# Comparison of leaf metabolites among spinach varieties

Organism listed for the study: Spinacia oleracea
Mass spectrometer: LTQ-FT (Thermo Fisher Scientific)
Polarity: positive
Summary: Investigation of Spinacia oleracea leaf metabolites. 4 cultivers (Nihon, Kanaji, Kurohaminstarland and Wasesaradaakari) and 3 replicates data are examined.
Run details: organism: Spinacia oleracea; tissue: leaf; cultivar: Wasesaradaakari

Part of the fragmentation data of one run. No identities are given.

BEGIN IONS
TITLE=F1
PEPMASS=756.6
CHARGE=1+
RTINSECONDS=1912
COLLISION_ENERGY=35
324.2 9
398.5 9
478.3 26
491.3 4
496.5 74
500.4 100
573.2 20
586.4 18
600.3 54
601.3 35
609.5 56
614.1 15
635.4 15
709.8 16
728.2 5
738.4 19
END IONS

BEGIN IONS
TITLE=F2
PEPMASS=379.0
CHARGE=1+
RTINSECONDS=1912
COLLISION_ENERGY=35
310.0 33
311.0 100
END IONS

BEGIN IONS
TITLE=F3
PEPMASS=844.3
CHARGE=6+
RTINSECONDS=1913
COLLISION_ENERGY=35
685.2 17
685.9 8
715.4 12
732.9 13
742.0 42
814.4 82
877.6 20
895.1 87
903.4 18
910.8 7
923.4 17
951.3 9
952.2 9
972.7 16
987.7 16
991.5 47
992.1 20
1029.4 6
1072.1 9
1072.9 15
1085.5 100
1193.1 13
END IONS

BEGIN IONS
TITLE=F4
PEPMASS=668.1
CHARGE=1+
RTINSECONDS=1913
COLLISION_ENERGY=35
213.3 1
214.1 1
230.2 3
231.2 2
241.1 2
243.1 3
259.2 2
269.1 4
270.2 5
287.0 1
305.1 2
323.0 12
324.0 10
330.1 8
331.1 10
345.1 87
346.1 100
END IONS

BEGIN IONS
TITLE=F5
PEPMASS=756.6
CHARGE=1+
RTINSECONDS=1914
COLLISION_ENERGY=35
322.2 13
386.0 9
478.3 100
489.7 9
496.5 78
500.3 55
511.6 19
518.2 14
559.3 74
584.3 18
593.8 11
600.4 19
601.7 10
667.6 26
669.0 13
679.1 11
681.8 41
703.2 14
710.0 17
729.2 28
738.3 37
739.3 57
END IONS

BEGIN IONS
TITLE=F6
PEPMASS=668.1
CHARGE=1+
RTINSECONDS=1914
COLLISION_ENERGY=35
215.4 1
230.3 3
231.3 3
241.3 1
242.2 1
243.2 1
259.1 2
260.3 1
269.0 5
270.1 3
287.0 2
305.0 3
306.0 3
323.0 11
324.1 12
330.1 9
331.1 11
345.1 91
346.1 100
END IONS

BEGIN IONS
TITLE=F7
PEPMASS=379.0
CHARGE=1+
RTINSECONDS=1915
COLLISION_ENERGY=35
310.0 31
311.0 100
END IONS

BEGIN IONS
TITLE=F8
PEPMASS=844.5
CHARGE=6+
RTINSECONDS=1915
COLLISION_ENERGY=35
628.6 6
676.5 8
685.3 23
696.4 7
715.3 9
733.0 10
742.1 51
791.0 8
814.4 85
877.7 16
895.2 90
903.5 18
910.6 14
923.4 16
951.7 17
972.8 18
991.8 66
1072.4 8
1073.1 6
1085.7 100
1123.1 8
1193.3 17
END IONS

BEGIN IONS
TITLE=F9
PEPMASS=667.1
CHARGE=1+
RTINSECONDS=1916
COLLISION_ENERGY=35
213.1 1
230.1 2
241.1 2
243.2 1
259.1 1
269.1 5
287.0 1
305.0 2
323.1 11
330.1 10
345.1 100
END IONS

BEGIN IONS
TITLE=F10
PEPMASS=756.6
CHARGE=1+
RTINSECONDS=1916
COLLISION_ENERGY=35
241.2 7
320.2 27
386.8 14
441.3 8
474.8 19
475.4 11
478.3 79
496.4 35
500.3 100
505.1 19
536.3 7
545.4 23
573.4 34
600.5 17
601.2 19
609.4 17
641.1 30
666.8 7
678.4 68
709.9 25
712.1 70
738.4 29
END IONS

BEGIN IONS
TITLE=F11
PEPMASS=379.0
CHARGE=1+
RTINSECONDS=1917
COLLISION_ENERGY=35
310.0 32
310.9 100
END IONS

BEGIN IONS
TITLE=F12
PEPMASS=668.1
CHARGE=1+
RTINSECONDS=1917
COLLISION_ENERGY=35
230.4 2
231.2 2
242.1 1
243.1 1
259.2 2
260.2 2
262.2 1
269.2 5
270.2 6
287.2 1
288.2 1
305.1 2
306.1 2
323.0 13
324.1 12
330.1 8
331.1 6
345.1 85
346.1 100
END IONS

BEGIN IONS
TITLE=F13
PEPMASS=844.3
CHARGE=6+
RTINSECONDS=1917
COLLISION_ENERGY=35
603.0 8
677.4 11
685.5 22
715.0 9
741.8 36
742.5 13
791.0 16
814.3 73
815.3 9
877.7 17
895.2 100
903.4 15
904.1 12
910.7 12
923.1 10
951.5 13
972.6 20
991.7 51
1015.9 11
1072.2 15
1085.5 84
1193.1 9
END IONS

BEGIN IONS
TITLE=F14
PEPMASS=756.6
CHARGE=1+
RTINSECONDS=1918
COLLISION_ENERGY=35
233.6 6
478.2 18
483.2 12
496.4 32
500.4 100
553.5 14
559.1 18
568.0 10
599.7 7
600.4 23
601.6 28
609.4 67
611.3 7
614.5 4
647.4 4
695.9 26
738.5 3
END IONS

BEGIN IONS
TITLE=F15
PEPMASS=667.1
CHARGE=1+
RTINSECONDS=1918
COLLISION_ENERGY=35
230.1 3
241.1 2
259.0 2
269.1 6
305.0 2
323.1 11
330.1 10
345.1 100
END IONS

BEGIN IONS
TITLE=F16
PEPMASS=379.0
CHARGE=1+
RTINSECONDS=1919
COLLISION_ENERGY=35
310.0 30
311.0 100
END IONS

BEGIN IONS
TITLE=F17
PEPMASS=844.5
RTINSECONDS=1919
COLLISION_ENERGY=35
519.5 4
572.2 3
629.0 11
671.7 7
676.5 6
677.5 15
685.2 20
686.0 4
714.9 6
725.0 4
727.9 4
730.1 5
733.0 13
733.7 4
742.0 59
742.9 6
777.5 5
781.7 4
790.6 12
810.6 5
814.4 100
815.5 5
END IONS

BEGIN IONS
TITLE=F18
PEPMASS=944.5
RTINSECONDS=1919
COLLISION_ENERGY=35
555.8 65
610.4 100
814.1 89
828.3 75
844.7 19
908.1 18
END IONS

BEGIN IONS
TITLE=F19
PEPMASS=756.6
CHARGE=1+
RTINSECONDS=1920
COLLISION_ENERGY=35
405.4 25
468.3 51
478.5 74
487.1 15
496.4 52
500.3 67
525.2 21
534.9 12
553.3 88
573.1 17
576.3 23
594.3 16
600.3 65
609.5 100
615.7 12
643.0 27
654.7 52
665.3 22
674.6 42
690.8 26
710.2 14
739.1 15
END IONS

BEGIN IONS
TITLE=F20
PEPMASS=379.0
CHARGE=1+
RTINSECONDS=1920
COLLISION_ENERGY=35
310.1 40
311.0 100
END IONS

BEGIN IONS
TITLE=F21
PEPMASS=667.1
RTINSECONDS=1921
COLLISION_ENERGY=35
230.2 4
241.1 2
243.2 2
259.1 1
269.1 5
287.2 1
323.1 11
329.6 2
330.2 8
345.1 100
END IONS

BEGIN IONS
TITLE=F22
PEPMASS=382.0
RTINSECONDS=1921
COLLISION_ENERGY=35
313.5 28
314.1 100
363.3 1
END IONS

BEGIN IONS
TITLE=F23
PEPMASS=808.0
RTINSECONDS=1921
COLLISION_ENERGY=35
396.3 10
602.9 18
628.8 16
635.4 13
642.8 8
653.2 15
676.4 12
680.3 10
685.4 28
696.4 21
697.3 12
718.3 11
719.2 8
725.1 9
733.1 23
742.0 53
759.8 100
762.7 10
767.4 13
780.4 16
788.0 14
790.2 24
END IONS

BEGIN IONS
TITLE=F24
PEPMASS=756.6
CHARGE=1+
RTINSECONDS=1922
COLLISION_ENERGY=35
330.7 23
362.7 12
386.4 22
478.2 35
488.5 27
496.2 100
500.3 97
513.0 15
518.3 11
548.4 13
573.5 17
576.1 11
600.4 21
614.2 10
616.6 11
627.7 47
697.1 72
702.5 10
712.5 10
735.7 32
736.9 45
738.2 16
END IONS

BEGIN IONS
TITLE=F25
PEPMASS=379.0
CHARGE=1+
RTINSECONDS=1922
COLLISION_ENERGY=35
310.0 30
310.9 100
END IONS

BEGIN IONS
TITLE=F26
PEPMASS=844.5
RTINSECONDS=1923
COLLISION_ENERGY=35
619.9 4
628.9 5
634.8 7
658.9 4
663.3 4
676.4 4
677.5 10
685.4 36
696.6 3
715.2 9
728.0 6
733.0 16
734.3 4
735.4 5
741.9 59
742.7 5
772.2 3
781.3 7
790.6 14
810.3 4
814.4 100
815.1 5
END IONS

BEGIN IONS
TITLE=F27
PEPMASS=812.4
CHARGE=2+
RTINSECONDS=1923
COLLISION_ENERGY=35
666.6 10
667.5 11
680.3 28
681.2 52
681.9 6
723.0 4
723.8 16
728.6 7
729.5 4
737.1 67
737.9 100
789.3 27
794.7 11
803.2 4
1066.5 7
1067.7 5
1068.6 4
1165.6 10
1166.6 11
1167.5 14
1223.6 5
1224.6 6
END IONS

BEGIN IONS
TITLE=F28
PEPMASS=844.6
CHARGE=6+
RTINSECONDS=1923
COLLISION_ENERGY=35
676.4 10
677.5 10
685.4 30
733.1 17
741.8 38
742.4 24
790.6 12
814.5 93
878.2 13
895.4 100
903.6 20
910.9 11
923.6 22
951.8 14
973.0 29
987.1 9
991.6 28
992.3 33
1072.5 17
1085.2 20
1085.9 94
1193.2 9
END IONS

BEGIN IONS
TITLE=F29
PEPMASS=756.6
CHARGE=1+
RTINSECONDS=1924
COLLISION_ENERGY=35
247.8 6
305.1 13
478.5 9
496.2 100
500.4 44
516.4 6
525.0 5
573.6 14
580.6 5
592.7 32
594.1 37
600.3 44
601.7 25
650.1 15
650.9 16
678.4 7
697.1 9
709.1 8
710.1 40
713.3 15
721.6 25
739.6 18
END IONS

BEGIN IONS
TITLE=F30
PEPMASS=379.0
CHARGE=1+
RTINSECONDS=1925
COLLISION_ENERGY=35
310.0 32
311.0 100
END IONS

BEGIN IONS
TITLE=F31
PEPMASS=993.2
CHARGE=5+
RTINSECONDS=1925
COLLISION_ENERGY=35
700.3 20
701.1 43
821.4 39
849.9 20
918.7 22
934.8 32
944.8 83
949.0 27
1015.1 26
1048.6 47
1065.0 33
1104.9 100
1105.7 35
1107.6 24
1115.0 23
1145.8 24
1188.1 24
1207.7 19
1235.7 23
1236.7 26
1273.9 29
1377.1 37
END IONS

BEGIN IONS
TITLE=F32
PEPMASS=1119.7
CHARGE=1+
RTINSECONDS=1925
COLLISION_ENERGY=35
638.6 29
795.2 21
863.2 29
874.4 40
939.2 37
957.5 73
1061.1 43
1083.5 42
1097.2 42
1101.3 100
1102.8 42
END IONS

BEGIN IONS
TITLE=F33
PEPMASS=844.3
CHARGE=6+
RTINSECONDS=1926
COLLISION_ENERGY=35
629.0 8
676.6 9
685.5 20
715.3 10
732.8 8
741.7 20
742.5 17
814.5 50
877.6 16
895.1 100
903.5 15
923.6 12
951.6 14
952.6 7
972.7 17
987.7 8
991.8 75
992.9 9
1029.5 7
1073.4 7
1085.5 76
1193.4 14
END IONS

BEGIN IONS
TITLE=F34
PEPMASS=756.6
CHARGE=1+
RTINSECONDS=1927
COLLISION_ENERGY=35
357.2 5
402.1 4
453.5 12
478.4 46
491.1 6
496.2 25
500.4 100
502.6 10
518.3 19
519.1 9
526.4 4
545.6 6
554.4 7
565.1 5
576.6 7
593.7 39
594.5 16
599.3 9
601.6 17
614.4 12
739.0 17
747.2 17
END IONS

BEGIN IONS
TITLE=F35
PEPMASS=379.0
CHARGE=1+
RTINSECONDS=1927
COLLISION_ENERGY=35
310.0 33
311.0 100
END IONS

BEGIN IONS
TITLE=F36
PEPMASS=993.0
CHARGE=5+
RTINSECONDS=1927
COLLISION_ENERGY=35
699.4 27
701.0 28
736.5 28
756.0 24
764.5 39
820.8 40
821.6 58
830.2 36
893.1 31
911.6 33
918.3 37
949.0 22
1048.2 40
1049.1 45
1064.9 47
1069.4 42
1104.9 100
1105.7 39
1107.2 61
1236.0 58
1367.9 29
1376.5 75
END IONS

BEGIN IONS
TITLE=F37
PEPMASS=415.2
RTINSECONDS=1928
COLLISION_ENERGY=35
198.7 11
232.9 11
240.2 5
241.2 17
254.9 10
283.7 12
332.6 4
346.9 10
365.0 14
378.2 16
379.2 4
383.9 14
388.3 4
392.1 5
396.2 100
397.2 19
399.7 28
400.8 5
402.4 11
403.9 47
406.8 59
408.0 6
END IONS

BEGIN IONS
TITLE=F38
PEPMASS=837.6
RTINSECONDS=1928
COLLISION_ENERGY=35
332.0 11
407.3 14
477.3 13
509.2 45
560.4 15
565.5 30
609.4 25
611.7 44
665.2 61
671.1 100
678.4 17
680.5 42
686.7 29
707.3 42
721.4 20
735.4 50
745.7 26
773.7 9
787.3 20
810.6 55
819.1 76
820.1 45
END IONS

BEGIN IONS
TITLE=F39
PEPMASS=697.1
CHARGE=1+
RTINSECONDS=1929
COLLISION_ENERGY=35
260.1 8
271.1 2
273.1 1
299.1 2
330.1 14
335.0 3
345.1 100
353.1 14
END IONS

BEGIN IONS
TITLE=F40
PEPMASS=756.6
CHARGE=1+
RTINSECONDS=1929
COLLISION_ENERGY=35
248.1 16
345.2 11
455.1 15
458.9 36
469.5 28
478.3 79
482.8 11
496.2 97
500.6 100
503.9 26
520.3 13
552.3 10
580.8 27
594.3 36
599.6 12
601.5 10
609.2 16
627.8 28
682.1 36
684.2 17
696.0 71
710.2 42
END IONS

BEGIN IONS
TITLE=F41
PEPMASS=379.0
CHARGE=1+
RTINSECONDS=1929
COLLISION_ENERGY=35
310.0 32
310.9 100
END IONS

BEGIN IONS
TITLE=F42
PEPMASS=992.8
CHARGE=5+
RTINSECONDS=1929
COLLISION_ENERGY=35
699.3 28
755.9 22
764.4 25
820.9 27
836.4 17
843.7 16
878.1 16
892.7 26
911.8 15
934.8 22
944.9 28
949.3 58
1048.8 18
1064.8 19
1105.1 100
1107.6 24
1208.1 20
1236.0 39
1245.4 16
1274.2 24
1376.8 47
1417.1 30
END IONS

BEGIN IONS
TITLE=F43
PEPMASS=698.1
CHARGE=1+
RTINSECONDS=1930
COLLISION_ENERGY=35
260.1 10
261.1 8
271.2 2
273.2 2
274.2 1
291.1 1
299.0 2
300.1 2
330.0 15
331.1 10
335.0 3
336.0 2
345.1 96
346.0 100
353.1 14
354.1 12
END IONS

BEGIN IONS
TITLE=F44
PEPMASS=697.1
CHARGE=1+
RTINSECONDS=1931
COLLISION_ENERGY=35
260.1 10
271.2 2
299.0 2
330.0 16
335.1 3
345.1 100
353.1 15
END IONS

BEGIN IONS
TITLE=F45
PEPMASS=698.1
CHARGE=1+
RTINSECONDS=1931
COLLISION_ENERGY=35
260.1 9
261.2 6
271.2 2
273.1 2
290.0 1
299.1 3
300.1 1
317.0 1
318.1 1
329.1 1
330.0 16
331.1 15
335.1 3
336.1 3
345.1 100
346.1 100
353.0 14
354.1 15
END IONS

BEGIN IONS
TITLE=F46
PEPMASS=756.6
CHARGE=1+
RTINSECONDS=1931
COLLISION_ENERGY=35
317.3 14
476.3 8
478.3 100
496.3 99
499.9 14
500.5 20
502.5 9
518.4 7
573.7 6
599.2 9
600.3 45
601.4 23
643.3 19
648.9 33
665.2 22
696.6 13
END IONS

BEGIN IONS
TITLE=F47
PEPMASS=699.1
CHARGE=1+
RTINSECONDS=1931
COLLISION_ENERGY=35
217.2 1
245.2 1
260.1 13
261.1 8
262.1 6
271.1 2
273.3 2
299.1 4
300.1 2
318.0 1
330.1 16
331.1 15
332.1 13
335.2 2
336.2 1
337.2 1
345.1 100
346.1 95
347.0 92
353.0 14
354.0 15
355.0 17
END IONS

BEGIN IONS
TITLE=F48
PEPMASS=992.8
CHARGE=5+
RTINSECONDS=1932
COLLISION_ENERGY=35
820.9 86
872.3 34
917.8 30
934.5 57
935.2 81
944.6 21
969.6 29
1064.9 24
1069.6 28
1074.2 28
1104.5 70
1105.2 55
1107.1 100
1107.7 34
1145.0 40
1182.3 53
1187.0 55
1188.9 30
1227.2 22
1235.7 23
1274.1 81
1376.6 40
END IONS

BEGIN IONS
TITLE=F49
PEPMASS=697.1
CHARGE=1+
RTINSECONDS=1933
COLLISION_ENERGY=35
260.1 10
271.1 2
273.2 2
299.0 2
317.1 1
330.0 14
335.0 3
345.0 100
353.0 17
END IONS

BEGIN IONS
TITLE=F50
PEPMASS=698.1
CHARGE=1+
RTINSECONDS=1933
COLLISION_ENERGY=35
232.2 1
260.1 9
261.1 10
271.1 1
272.2 1
274.1 1
288.9 1
299.1 2
300.2 2
330.1 14
331.1 14
335.0 3
336.0 2
345.1 94
346.1 100
353.0 15
354.1 13
END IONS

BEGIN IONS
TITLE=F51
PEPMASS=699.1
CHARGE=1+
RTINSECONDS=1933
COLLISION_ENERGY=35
260.1 14
261.1 8
262.2 6
274.2 1
290.2 1
291.2 2
299.0 3
300.2 2
301.2 2
329.3 2
330.0 16
331.0 14
332.1 13
335.1 3
336.1 2
337.2 2
345.1 100
346.1 95
347.1 94
353.1 16
354.1 16
355.1 15
END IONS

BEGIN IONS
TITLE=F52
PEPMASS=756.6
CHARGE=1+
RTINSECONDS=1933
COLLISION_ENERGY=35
341.3 9
394.0 14
414.3 15
434.8 16
478.5 21
496.2 42
500.3 100
502.1 22
518.1 7
531.8 15
552.9 12
573.1 5
600.6 23
601.8 8
614.0 7
644.2 6
646.3 9
677.1 39
678.3 19
708.0 31
722.4 15
738.4 15
END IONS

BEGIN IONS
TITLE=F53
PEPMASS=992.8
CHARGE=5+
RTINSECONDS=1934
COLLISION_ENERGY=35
700.8 70
764.5 92
934.3 92
935.2 25
944.5 47
949.1 46
1048.1 100
1065.0 77
1069.8 38
1074.0 26
1104.8 51
1106.0 77
1107.3 58
1114.4 28
1145.4 25
1188.5 37
1189.5 30
1204.2 30
1236.4 48
1273.5 41
1274.3 45
1377.0 42
END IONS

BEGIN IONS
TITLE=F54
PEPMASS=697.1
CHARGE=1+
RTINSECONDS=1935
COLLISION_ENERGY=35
260.1 8
271.1 1
273.2 1
299.0 1
329.3 1
330.1 13
335.0 3
345.1 100
353.0 15
END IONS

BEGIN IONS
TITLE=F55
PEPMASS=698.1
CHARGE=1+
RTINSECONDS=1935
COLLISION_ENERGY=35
260.1 10
261.2 9
271.0 1
273.2 2
274.2 1
289.1 1
290.2 1
292.2 1
299.1 2
300.1 2
317.1 1
330.1 15
331.1 14
335.1 2
336.0 2
345.1 100
346.2 100
353.0 15
354.1 12
END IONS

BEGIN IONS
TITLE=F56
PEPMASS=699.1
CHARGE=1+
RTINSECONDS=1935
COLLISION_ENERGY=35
245.2 2
260.1 11
261.1 9
262.2 5
271.1 2
272.3 1
273.2 2
291.2 1
299.1 3
300.1 2
330.1 13
331.1 14
332.1 12
335.1 2
336.2 3
337.2 2
345.1 90
346.1 100
347.0 86
353.0 14
354.0 16
355.1 12
END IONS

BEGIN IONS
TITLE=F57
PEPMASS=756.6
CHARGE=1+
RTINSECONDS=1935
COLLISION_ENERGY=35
333.4 9
343.2 4
345.9 6
393.6 20
429.6 10
478.3 100
496.3 66
500.2 29
503.6 17
518.3 15
535.5 11
538.1 6
580.1 7
581.1 20
585.6 17
600.3 11
601.6 27
609.6 20
643.1 10
658.5 8
711.4 6
746.6 33
END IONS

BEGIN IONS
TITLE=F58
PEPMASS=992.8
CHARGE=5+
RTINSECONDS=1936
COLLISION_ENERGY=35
700.7 20
755.8 22
764.5 37
821.1 39
918.1 17
934.7 15
944.5 12
945.4 12
949.2 40
1048.4 57
1064.8 32
1104.9 100
1105.7 31
1107.4 61
1145.3 14
1187.3 11
1188.8 14
1236.3 37
1245.5 11
1274.3 25
1376.6 21
1377.2 11
END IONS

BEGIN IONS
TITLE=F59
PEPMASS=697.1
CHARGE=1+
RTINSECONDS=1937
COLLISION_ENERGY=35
260.1 8
271.1 2
273.0 1
299.2 2
330.1 13
335.1 2
345.1 100
353.1 15
END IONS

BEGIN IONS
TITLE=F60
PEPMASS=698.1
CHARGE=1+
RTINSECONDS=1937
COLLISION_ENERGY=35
205.2 1
260.1 10
261.1 8
271.1 2
272.1 2
273.2 2
274.1 1
299.1 3
300.2 2
329.5 2
330.1 13
331.0 12
335.0 2
336.0 2
345.1 98
346.1 100
353.0 17
354.1 13
END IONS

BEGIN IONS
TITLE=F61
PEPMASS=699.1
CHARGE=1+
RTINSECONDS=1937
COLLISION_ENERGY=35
232.3 2
244.2 2
260.1 11
261.1 10
262.2 5
271.2 2
273.1 2
289.2 1
299.1 2
300.1 2
301.2 3
330.1 15
331.1 9
332.1 12
335.0 2
336.2 2
345.1 99
346.1 100
347.2 93
353.0 18
354.0 13
355.1 15
END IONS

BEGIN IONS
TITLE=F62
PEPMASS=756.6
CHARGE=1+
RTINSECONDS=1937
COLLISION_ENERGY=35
324.6 15
329.2 4
419.2 3
478.4 23
493.4 6
496.3 33
500.3 100
518.0 4
562.9 7
583.9 7
594.2 15
599.7 18
600.6 22
614.4 4
617.1 5
641.4 7
684.5 2
704.4 10
720.3 20
724.7 16
737.8 3
738.5 10
END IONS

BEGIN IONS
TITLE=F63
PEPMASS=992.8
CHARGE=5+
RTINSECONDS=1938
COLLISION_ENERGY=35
700.2 29
755.5 22
764.5 83
765.4 23
821.0 23
911.8 51
917.9 31
944.5 37
949.4 35
1008.5 26
1048.4 76
1064.9 30
1104.8 100
1105.7 41
1107.4 57
1144.9 41
1154.6 20
1207.7 25
1274.5 32
1306.2 24
1333.2 21
1376.9 73
END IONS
